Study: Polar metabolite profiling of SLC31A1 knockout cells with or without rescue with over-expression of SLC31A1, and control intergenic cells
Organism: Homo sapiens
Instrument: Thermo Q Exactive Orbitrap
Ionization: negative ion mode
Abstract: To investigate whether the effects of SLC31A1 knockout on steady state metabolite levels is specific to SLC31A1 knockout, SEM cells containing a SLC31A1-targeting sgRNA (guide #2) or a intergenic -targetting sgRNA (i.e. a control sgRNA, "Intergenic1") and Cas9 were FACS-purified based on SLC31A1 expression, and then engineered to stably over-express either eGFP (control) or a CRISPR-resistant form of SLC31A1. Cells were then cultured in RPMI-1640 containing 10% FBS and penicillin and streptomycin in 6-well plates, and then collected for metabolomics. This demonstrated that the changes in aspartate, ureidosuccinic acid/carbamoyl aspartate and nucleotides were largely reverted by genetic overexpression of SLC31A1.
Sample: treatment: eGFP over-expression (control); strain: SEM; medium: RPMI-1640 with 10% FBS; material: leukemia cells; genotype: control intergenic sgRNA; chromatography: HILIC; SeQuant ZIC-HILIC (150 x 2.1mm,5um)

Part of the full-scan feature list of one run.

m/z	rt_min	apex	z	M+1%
321.985	5.50	4.3e6	-	-
394.776	5.52	1.4e6	-	-
139.985	5.53	4.0e6	-	-
259.970	5.53	3.0e6	-	-
184.023	5.53	2.4e6	-	-
426.938	5.53	1.9e6	-	-
261.989	5.53	1.9e6	-	-
230.995	5.53	1.6e6	-	-
201.992	5.56	4.4e6	-	-
225.997	5.56	3.8e6	-	-
214.987	5.56	3.8e6	-	-
201.021	5.56	3.2e6	-	-
256.974	5.56	2.7e6	-	-
154.963	5.58	3.5e6	-	-
134.007	5.58	2.8e6	-	-
258.004	5.58	2.8e6	-	-
202.987	5.58	2.3e6	-	-
395.008	5.60	3.2e6	-	-
395.015	5.61	2.7e6	-	-
257.951	5.61	2.2e6	-	-
140.990	5.61	1.6e6	-	-
395.158	5.61	1.3e6	-	-
394.908	5.63	2.2e6	-	-
395.168	5.63	1.3e6	-	-
199.022	5.64	3.2e6	-	-
167.005	5.64	3.2e6	-	-
394.916	5.64	1.6e6	-	-
351.012	5.64	1.6e6	-	-
309.993	5.64	1.4e6	-	-
108.004	5.64	1.3e6	-	-
395.039	5.64	1.2e6	-	-
641.945	5.65	3.2e6	1	26
335.017	5.66	3.7e6	-	-
394.760	5.66	1.9e6	-	-
271.035	5.66	1.5e6	-	-
289.029	5.66	1.3e6	-	-
278.012	5.66	1.1e6	-	-
492.933	5.68	2.2e6	-	-
106.041	5.69	4.1e6	-	-
196.040	5.69	1.6e6	-	-
345.002	5.71	8.3e5	-	-
319.003	5.72	3.2e6	-	-
126.986	5.72	1.2e6	-	-
151.994	5.72	1.1e6	-	-
372.958	5.72	9.2e5	-	-
84.331	5.72	8.0e5	-	-
394.765	5.72	7.9e5	-	-
394.901	5.72	7.3e5	-	-
336.021	5.72	6.2e5	-	-
145.052	5.74	3.4e6	-	-
462.919	5.74	3.3e6	1	20
641.945	5.74	2.9e6	-	-
625.950	5.74	2.7e6	-	-
492.933	5.74	2.4e6	-	-
154.004	5.74	2.4e6	-	-
116.929	5.74	2.1e6	-	-
148.994	5.74	2.0e6	-	-
121.052	5.74	1.8e6	-	-
410.960	5.74	1.6e6	-	-
306.971	5.74	1.6e6	-	-
139.023	5.74	1.5e6	-	-
306.962	5.74	1.5e6	-	-
834.903	5.74	1.5e6	-	-
163.063	5.74	1.5e6	-	-
122.036	5.74	1.3e6	-	-
395.023	5.74	1.2e6	-	-
492.897	5.74	1.2e6	-	-
428.932	5.74	9.1e5	-	-
475.003	5.74	8.9e5	-	-
252.993	5.74	7.6e5	-	-
162.002	5.74	7.0e5	-	-
426.955	5.76	1.8e6	-	-
76.970	5.77	1.4e6	-	-
123.009	5.77	1.0e6	-	-
95.980	5.77	7.8e5	-	-
366.971	5.79	1.5e6	-	-
177.031	5.79	1.2e6	-	-
322.980	5.79	1.2e6	-	-
271.045	5.79	6.2e5	-	-
215.013	5.79	5.7e5	-	-
122.025	5.82	3.0e6	-	-
209.003	5.82	2.4e6	-	-
171.027	5.82	8.3e5	-	-
179.005	5.82	7.3e5	-	-
93.035	5.82	6.6e5	-	-
305.024	5.82	6.4e5	-	-
349.980	5.84	5.9e5	-	-
136.040	5.85	2.6e6	-	-
246.018	5.85	1.5e6	-	-
211.018	5.85	1.4e6	-	-
780.948	5.85	1.1e6	-	-
166.054	5.85	8.0e5	-	-
416.948	5.87	4.8e6	-	-
172.958	5.87	2.5e6	-	-
82.041	5.87	2.1e6	-	-
187.022	5.87	2.0e6	-	-
321.986	5.87	1.9e6	-	-
166.015	5.87	1.9e6	-	-
277.996	5.87	1.8e6	-	-
306.967	5.87	1.8e6	-	-
